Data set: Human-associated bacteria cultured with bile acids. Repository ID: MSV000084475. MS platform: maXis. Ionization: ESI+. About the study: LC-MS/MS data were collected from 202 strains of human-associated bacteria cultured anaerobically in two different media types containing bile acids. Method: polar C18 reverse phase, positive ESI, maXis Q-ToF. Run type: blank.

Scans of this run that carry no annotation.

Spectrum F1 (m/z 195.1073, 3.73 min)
77.0405 4
81.0693 3
100.0767 3
105.0665 4
106.9921 3
107.0487 52
108.0515 12
118.9631 3
124.1133 2
132.9288 3
135.0444 100
136.0456 7
153.0572 3
154.9590 4
172.9604 4
173.0008 3

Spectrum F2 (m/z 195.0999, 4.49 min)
78.0054 7
105.0702 7
107.0491 46
118.9183 8
127.0159 6
130.9258 6
134.9652 6
135.0442 100
136.0466 11
151.0789 9
151.9831 4
166.8640 9
173.0124 8
174.9621 4
175.0437 7

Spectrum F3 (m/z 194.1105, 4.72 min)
88.9931 7
107.0489 68
108.0536 6
109.0246 5
115.0064 5
115.9993 11
135.0439 100
136.0486 13
143.1027 4
154.9422 10
165.1049 7

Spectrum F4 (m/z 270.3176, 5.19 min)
118.0697 4
121.0984 3
122.1036 4
135.1193 4
143.0889 4
145.0658 4
158.1922 13
158.9262 4
184.2045 13
186.2211 37
187.2269 19
216.1299 6
222.1958 3
241.0933 6
244.9189 4
270.3154 100

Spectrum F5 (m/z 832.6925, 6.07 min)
86.0990 6
90.0632 7
104.1062 5
115.9627 7
158.9850 8
184.0732 100
185.0748 5
200.9550 8
209.0777 6
226.9528 13
227.9507 5
232.9196 5
244.9557 5
261.0313 7
264.9356 9
344.9005 5
352.9344 9
356.1980 5
359.8665 7
395.1378 6
420.0856 5
424.8373 5
430.9678 5
516.8591 5
580.8312 6
800.7368 6
829.8530 5
832.6899 11

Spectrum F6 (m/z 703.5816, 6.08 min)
80.9484 12
86.0928 6
90.9758 8
100.9926 6
128.9531 6
140.9563 6
149.0053 7
158.9613 16
184.0745 100
185.0753 13
226.9505 9
227.9561 4
246.9288 8
294.9395 4
306.9843 6
318.9527 7
372.9162 8
376.8109 7
383.1391 5
390.8201 5
417.8801 6
568.9804 5
589.8289 4
590.9529 4
595.0040 6
597.0231 7
603.9567 7
700.3987 5

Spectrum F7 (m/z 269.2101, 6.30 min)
82.9464 49
135.0061 39
186.2199 100
243.7358 43
269.2068 46

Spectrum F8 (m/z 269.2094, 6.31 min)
95.0843 15
102.1295 22
132.9906 27
151.1438 19
185.0818 12
186.2242 100
187.2201 19
230.1397 15
252.0690 19
256.9407 14

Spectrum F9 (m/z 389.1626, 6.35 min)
91.0559 16
161.0215 6
171.0133 8
175.0521 8
184.0709 7
184.8967 12
189.0152 9
211.0204 29
212.0248 12
213.0270 6
229.0354 25
230.0019 8
231.0253 9
236.0603 7
239.0079 11
247.0451 100
248.0464 21
253.1601 6
269.0482 8
287.0518 28
288.0713 10
289.0581 7
305.0717 13
306.0668 17
323.0767 33
324.0853 13
325.0481 7
325.0840 10

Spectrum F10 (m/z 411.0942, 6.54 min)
96.9940 9
125.0781 6
140.9593 5
184.0739 17
277.9377 3
297.1366 9
301.0632 5
337.1895 7
409.1988 5
411.0947 100

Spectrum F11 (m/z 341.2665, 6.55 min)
84.0806 4
121.0688 6
123.0812 3
125.0948 5
159.0123 4
199.2254 3
201.1277 5
221.0824 4
238.8925 4
264.2620 3
297.1879 4
341.2675 100

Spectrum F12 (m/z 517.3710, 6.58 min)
120.9874 5
128.9525 9
164.0788 4
184.8886 9
187.0911 8
213.0499 4
216.9860 5
243.8290 5
252.8792 3
256.2594 3
264.1656 4
292.8422 3
297.0764 4
301.1644 6
315.1934 5
320.8625 4
372.1172 3
456.3552 5
500.2618 4
514.3763 5
515.3607 4
515.6609 4
517.3686 100

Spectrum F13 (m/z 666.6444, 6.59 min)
79.0558 5
95.0888 6
98.1046 7
108.0425 6
111.0811 6
135.1147 6
147.0828 6
159.9634 6
162.0952 7
168.0639 5
200.9469 8
252.2717 28
253.2639 5
264.2675 100
265.2754 24
266.1696 7
266.2725 6
278.2880 7
280.3152 7
282.2790 15
283.2890 5
292.3073 16
310.3133 8
495.2505 5
614.3742 5
630.6302 6
651.6476 6
663.4628 7

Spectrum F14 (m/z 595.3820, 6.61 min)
85.1013 6
107.9667 7
138.0266 7
140.0701 6
142.0594 9
184.8854 9
200.9532 24
204.0159 3
212.9260 7
216.9349 5
224.8566 4
229.0582 6
252.8791 5
266.2741 4
291.2098 5
310.9266 6
320.8624 22
321.8613 7
323.1656 6
346.7861 10
377.2522 5
459.2103 7
497.0264 4
512.9800 7
592.3624 8
592.4122 5
595.3820 100

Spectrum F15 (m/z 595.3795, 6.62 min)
90.9778 8
158.9669 4
184.8860 14
185.8926 4
186.8879 4
200.9513 11
210.9957 4
216.9240 4
244.1205 5
252.8816 6
258.1472 4
267.2628 5
284.8148 4
320.8635 6
323.1630 5
326.1510 4
331.1683 4
346.7899 8
369.2528 6
386.7997 4
410.1011 5
411.4004 6
413.0967 4
445.0965 4
461.3545 6
479.1992 4
566.4086 5
595.3826 100

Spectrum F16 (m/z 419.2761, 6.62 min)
80.9462 7
90.9741 11
138.0651 10
156.0688 7
158.9582 7
184.8892 6
211.0365 7
226.9489 14
259.1061 9
261.1462 12
264.2708 10
285.1593 5
293.1296 7
322.1481 10
323.1783 5
327.2291 5
419.2742 100

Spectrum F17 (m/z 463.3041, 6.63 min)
90.9769 7
107.0058 8
127.0433 10
133.0226 4
158.0196 6
171.0642 6
181.0996 6
190.9244 8
200.9502 5
226.9580 7
231.1087 9
237.9370 9
251.1267 5
318.9032 4
337.1655 11
377.1912 6
430.2124 7
461.2916 7
463.3047 100

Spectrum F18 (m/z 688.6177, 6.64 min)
132.1017 7
161.9855 6
172.9924 7
174.9735 7
184.0744 25
216.9291 6
285.2401 7
294.8639 8
309.3048 10
346.7918 15
348.8100 7
373.2648 10
378.2455 7
378.9196 7
384.3129 7
395.8180 9
413.2240 7
417.2991 9
420.8920 7
430.9065 7
485.2839 6
487.9864 7
549.4897 7
550.2999 9
685.3704 8
686.2175 10
686.4410 11
688.6229 100

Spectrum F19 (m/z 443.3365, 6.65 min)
184.8835 5
202.0225 7
243.0887 4
250.0725 5
250.1046 4
282.2889 7
283.2620 6
316.1129 4
359.0387 3
377.2580 6
441.2847 5
441.3213 19
443.3343 100

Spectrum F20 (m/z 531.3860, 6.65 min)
90.9793 11
135.0780 3
158.9623 5
185.8847 5
200.9573 3
203.9388 4
233.1995 5
293.1715 4
299.2064 5
303.1573 2
333.1964 3
346.7831 7
414.0182 6
526.4609 3
529.4048 3
531.3884 100

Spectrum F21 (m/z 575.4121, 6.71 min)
158.9669 2
174.9544 1
184.8875 2
244.9743 1
302.8175 1
331.9741 1
346.7911 2
349.1863 1
434.8340 1
437.2251 1
440.9699 2
467.3446 1
505.1656 1
530.5370 1
537.4090 1
562.3066 1
566.5200 1
572.5158 1
573.4071 2
573.4434 1
575.4116 100

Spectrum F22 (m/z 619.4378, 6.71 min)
158.9631 4
210.0603 4
212.9158 4
245.9331 4
252.2664 4
264.2678 6
268.2536 3
269.9361 6
270.9327 4
272.0560 3
290.9357 5
311.2636 3
363.7180 4
393.9726 5
415.9620 5
434.9132 3
455.9924 14
456.0882 4
475.9861 8
540.0079 23
540.9507 4
541.0080 7
558.0118 8
558.3647 3
561.0901 4
616.5854 4
617.4032 6
619.4409 100

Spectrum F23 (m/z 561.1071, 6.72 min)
90.9785 59
112.0845 55
162.0481 59
163.1068 65
184.8873 47
195.0076 47
199.1843 65
226.9569 100
242.8620 59
246.8524 61
264.2703 46
265.8835 47
273.1551 77
323.0414 57
333.7241 50
346.7911 47
355.2127 54
408.8562 43
416.8808 47
426.3118 59
465.2094 54
505.1725 36
516.1823 42
520.3451 65
558.3856 35
559.2679 36
559.3582 55
559.5079 53

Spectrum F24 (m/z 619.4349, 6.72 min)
80.9480 8
90.9776 12
95.9818 11
186.9603 12
216.9146 6
230.9269 6
252.2620 7
264.2722 19
287.9470 12
309.9467 7
310.9294 7
331.9464 7
332.9939 8
345.2482 8
347.7955 7
378.9062 7
394.7266 8
411.9725 12
455.9907 15
457.9806 10
473.2390 8
475.9961 16
482.9933 7
532.3917 7
540.0048 54
558.0136 12
602.0228 7
619.4397 100

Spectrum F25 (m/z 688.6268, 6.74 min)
90.9774 15
99.0796 7
146.9836 7
174.9547 4
184.0717 11
184.8855 6
190.8998 4
216.1004 6
226.9525 26
253.8726 5
295.1510 9
307.2570 7
334.8617 6
351.0782 4
355.2583 6
356.2568 5
386.8752 4
395.2688 5
410.8958 8
417.3013 6
446.8083 7
467.2172 9
581.0999 6
620.4357 6
648.5520 5
685.4500 10
685.9117 4
688.6281 100

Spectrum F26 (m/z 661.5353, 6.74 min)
90.9808 12
128.9545 10
129.0868 12
154.0823 11
174.9562 13
184.8858 10
247.2394 10
252.2656 37
252.8800 13
264.2309 10
264.2679 100
267.1228 10
270.8958 10
278.2794 10
320.8653 16
322.8696 15
357.2024 12
404.3875 11
405.2989 11
433.2208 10
456.8397 13
477.2013 13
479.1055 10
515.8951 13
551.5004 11
573.4776 11
619.4236 10
661.5293 67

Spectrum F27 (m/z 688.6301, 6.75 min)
80.9465 5
158.9652 9
184.0721 19
185.0770 4
200.9518 7
226.9538 9
265.1340 3
275.0869 4
282.2814 8
341.2026 5
355.2559 4
371.0071 5
394.8902 4
415.7870 4
437.1890 6
445.2283 5
446.7282 4
521.6680 6
548.5437 4
551.5215 5
552.5062 4
572.3322 4
647.0925 5
647.5618 5
663.4008 6
675.5005 4
685.4356 4
688.6221 100

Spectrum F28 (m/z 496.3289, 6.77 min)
81.0315 9
83.0625 22
90.9771 75
139.0771 8
158.9651 69
222.8869 9
226.9205 9
226.9537 81
228.9540 8
230.2491 9
237.1855 16
240.2746 12
244.8261 9
258.2919 12
279.2295 11
311.2967 10
321.2459 8
343.7932 9
357.2439 10
426.0401 8
429.6688 9
476.3811 10
478.4958 10
493.2177 12
493.2909 8
493.3953 8
494.7522 8
496.3257 100

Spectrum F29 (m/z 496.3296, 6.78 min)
83.0602 21
85.0639 9
90.9769 46
158.9632 42
159.9720 7
212.2381 9
217.0119 10
223.1021 26
226.9527 100
244.8427 9
252.8775 11
264.2669 6
291.1519 7
294.8628 7
309.0950 8
318.0442 10
318.8722 13
357.1476 9
362.9245 9
404.7467 10
409.2117 7
417.2427 8
481.2363 6
493.2275 6
493.2820 9
494.1855 8
494.5370 8
496.3280 63

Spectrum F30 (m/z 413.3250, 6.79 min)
90.9769 5
109.0266 5
128.9498 4
221.0360 4
237.1150 11
255.2343 4
265.2787 4
315.1578 4
411.3139 6
413.3282 100

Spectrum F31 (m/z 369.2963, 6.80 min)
102.1290 9
128.9542 7
145.0666 9
155.0702 8
163.1478 8
167.9965 7
184.8839 5
186.8810 8
200.9514 5
202.8998 7
252.8799 9
257.2216 9
262.8614 8
324.3200 7
325.1316 6
353.1747 6
367.1306 4
367.2052 8
369.2967 100

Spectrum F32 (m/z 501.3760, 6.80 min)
90.9769 69
111.0449 5
132.9871 4
136.0953 5
142.0615 6
143.0825 7
150.1353 4
158.9637 28
182.8952 5
184.8901 43
185.8927 8
226.0725 5
226.9536 44
252.8753 9
253.8760 7
257.2526 4
268.2212 7
284.8073 4
303.2064 5
319.1438 5
369.3082 6
409.1057 5
440.2141 4
441.3817 6
453.2690 4
459.3076 5
499.3615 13
501.3782 100

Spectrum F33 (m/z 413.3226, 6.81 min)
80.9496 13
97.1012 11
119.0886 13
140.0679 7
172.0114 7
173.0241 4
191.1787 7
194.1942 6
228.9569 8
288.1563 6
302.7430 5
371.2896 7
411.2992 5
413.3260 100

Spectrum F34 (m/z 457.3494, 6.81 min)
135.0052 4
177.0853 5
184.8886 16
192.1312 4
252.8759 6
254.8990 5
255.8839 4
270.8843 3
281.0608 4
291.2523 4
381.2924 5
385.2552 3
437.2191 3
455.3428 5
457.3499 100

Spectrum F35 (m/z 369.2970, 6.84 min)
184.8897 36
284.9933 8
285.1636 7
299.1243 5
316.2704 7
353.2696 10
367.1674 7
367.2221 7
369.2978 100

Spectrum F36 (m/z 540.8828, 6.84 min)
90.9745 6
103.0996 11
153.1282 6
158.9542 6
174.9496 5
184.8906 6
199.9914 6
200.9517 100
238.1845 7
256.2673 26
264.2735 13
268.1203 8
282.7329 5
283.2582 12
284.2938 9
302.3112 17
311.2930 18
312.3008 18
312.3338 9
317.2071 9
320.8625 6
343.2267 7
345.1961 9
381.2506 8
482.2949 8
485.1061 7
537.7757 10
539.3384 5

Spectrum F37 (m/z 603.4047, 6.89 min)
90.9748 25
119.8642 12
121.0629 12
140.1435 8
154.0330 7
180.0808 9
182.8917 10
196.9850 8
200.9521 19
226.9574 10
232.9154 9
242.9204 12
264.2747 10
283.9270 7
310.2834 7
316.3333 11
331.9031 11
332.9304 9
345.1282 9
362.8587 9
464.9949 9
465.0960 11
489.2108 6
506.3457 9
538.1529 9
549.2353 7
600.4318 8
603.4129 100

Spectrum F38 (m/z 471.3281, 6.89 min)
90.9785 8
122.9496 5
128.9556 9
132.9680 8
135.0051 6
158.9620 8
159.0375 7
184.8854 7
200.9283 4
200.9562 9
201.9570 8
212.2381 6
231.1798 6
240.2314 11
243.0576 4
259.2487 5
295.1513 7
336.9822 8
337.1639 7
370.0938 6
418.1702 9
425.3252 6
452.2861 6
468.2603 7
468.4851 6
469.3527 14
471.3302 100

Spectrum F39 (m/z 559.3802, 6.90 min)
80.9493 24
87.0429 8
90.9754 23
110.0717 9
129.9565 5
158.9652 42
216.9265 10
229.0749 6
232.9180 12
238.9348 13
245.1747 12
284.2965 8
308.2183 9
311.2951 23
352.2965 10
363.1606 10
393.1143 9
405.3017 10
467.3085 8
470.1723 7
525.3676 9
556.2712 5
557.2123 5
557.4070 10
557.4922 9
559.3849 100

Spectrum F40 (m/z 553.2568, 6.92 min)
83.0591 8
90.9756 17
158.9586 10
177.0511 8
184.0690 8
185.8885 9
194.0840 7
216.9297 10
218.1278 7
224.8798 6
226.9508 14
232.9135 7
238.1832 6
267.0001 6
283.2657 12
314.3300 6
346.8843 6
363.2880 8
377.3086 10
387.1998 6
389.2529 7
419.1826 12
421.2666 8
550.3384 8
550.3903 6
550.6264 17
551.2928 16
553.2571 100

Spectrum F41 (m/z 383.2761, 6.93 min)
76.0199 9
81.9606 6
95.0838 7
128.9550 5
193.0703 4
211.0812 6
224.8843 5
237.1367 5
276.0141 6
327.2966 5
383.2741 100

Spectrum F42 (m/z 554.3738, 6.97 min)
83.0587 8
128.9522 7
158.9640 6
207.0331 5
208.9409 6
216.9226 53
226.9516 25
238.9231 9
239.2290 9
263.2413 8
283.2777 11
284.9720 6
311.0126 6
311.2958 16
348.9909 8
353.3223 8
364.2481 6
367.2039 5
464.3214 8
535.3456 8
537.8606 6
551.3276 9
551.4948 5
552.1929 5
552.3401 6
552.5026 5
552.6274 6
554.3733 100

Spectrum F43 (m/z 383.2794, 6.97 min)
83.0888 10
100.0752 14
107.9659 10
184.0726 8
247.1995 5
304.1553 6
324.3265 5
380.1910 5
383.2778 100

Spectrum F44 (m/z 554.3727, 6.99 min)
80.9471 6
85.0989 9
90.9798 31
158.9646 10
211.0992 7
216.9209 24
226.9529 33
233.0769 8
253.8758 6
283.1111 8
283.2654 12
284.8145 8
311.2948 22
312.2923 7
348.9899 6
352.8071 8
352.8954 15
353.2742 8
381.2195 7
419.1866 6
460.8087 6
538.4086 6
551.3516 8
551.6376 21
552.2477 9
552.3314 7
552.5519 7
554.3669 100

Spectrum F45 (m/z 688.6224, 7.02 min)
90.9780 3
158.9629 13
216.9255 11
226.9528 17
239.0431 2
351.0014 3
352.8994 3
353.2221 2
362.9186 3
366.8828 2
383.3239 3
384.3206 3
389.8245 2
420.9455 2
422.8340 2
431.2605 4
433.3414 2
462.8768 3
519.0753 3
613.3197 2
644.7667 4
669.6420 3
674.4962 3
675.4998 3
685.4348 4
685.6133 5
686.9344 3
688.6238 100

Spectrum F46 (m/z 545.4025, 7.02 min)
80.9471 2
106.9454 4
140.0744 5
184.8892 4
200.9471 3
203.0029 3
219.0907 4
226.8807 7
252.8727 9
275.0286 3
282.9722 5
293.9037 3
294.8660 6
338.9514 3
363.1036 3
411.2744 4
430.9736 3
443.3212 4
444.3464 3
444.3923 3
476.1976 5
487.2189 5
493.9998 3
542.3403 4
543.3851 5
543.5515 3
545.4031 100
